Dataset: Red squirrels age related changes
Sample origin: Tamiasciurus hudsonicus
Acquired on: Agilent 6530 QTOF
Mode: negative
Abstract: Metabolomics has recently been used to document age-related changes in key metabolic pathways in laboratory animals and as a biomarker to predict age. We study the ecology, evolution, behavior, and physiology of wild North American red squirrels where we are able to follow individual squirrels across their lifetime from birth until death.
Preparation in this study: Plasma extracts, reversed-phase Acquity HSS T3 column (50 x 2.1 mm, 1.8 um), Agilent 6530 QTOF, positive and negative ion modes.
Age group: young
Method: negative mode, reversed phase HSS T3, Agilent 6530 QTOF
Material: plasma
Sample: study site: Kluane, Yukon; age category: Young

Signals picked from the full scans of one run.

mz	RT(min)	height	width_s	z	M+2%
215.869	23.93	9.1e2	18	-	-
209.834	23.93	8.0e2	24	-	-
134.893	23.93	3.7e3	5	-	-
207.836	23.93	3.1e3	10	-	-
160.842	23.93	2.4e3	32	-	-
98.939	23.93	1.6e3	37	-	-
170.871	23.93	1.1e3	8	-	-
203.886	23.93	1.1e3	29	-	-
238.933	23.93	1.1e3	30	-	-
131.047	23.93	1.0e3	49	-	-
586.358	23.93	8.1e2	3	-	-
165.895	23.94	2.0e3	14	-	-
162.839	23.94	2.0e3	44	-	-
306.916	23.94	1.0e3	18	-	-
120.908	23.94	8.1e2	9	-	-
205.839	23.95	3.0e3	7	-	-
201.889	23.95	1.8e3	40	-	-
164.836	23.96	1.1e3	25	-	-
149.917	23.96	1.0e3	22	-	-
242.943	23.97	2.1e3	69	-	-
774.531	23.97	1.6e3	5	1	28
734.535	23.97	9.1e2	5	1	40
125.874	23.97	8.3e2	11	-	-
368.892	23.97	8.3e2	18	-	-
134.864	23.98	2.4e3	5	-	-
102.951	23.98	2.7e3	6	-	-
193.942	23.99	9.1e2	4	-	-
172.869	24.00	1.5e3	51	-	-
433.231	24.00	1.2e3	12	-	-
489.210	24.00	8.7e2	6	-	-
182.900	24.01	2.4e3	29	-	-
483.332	24.01	1.2e3	7	-	-
381.257	24.01	8.2e2	9	-	-
134.887	24.02	3.1e3	6	-	-
295.180	24.02	1.0e3	25	-	-
824.546	24.02	8.7e2	8	-	-
102.948	24.03	2.4e3	6	-	-
132.938	24.03	1.8e3	5	-	-
384.934	24.03	1.2e3	48	-	-
211.918	24.03	9.3e2	11	-	-
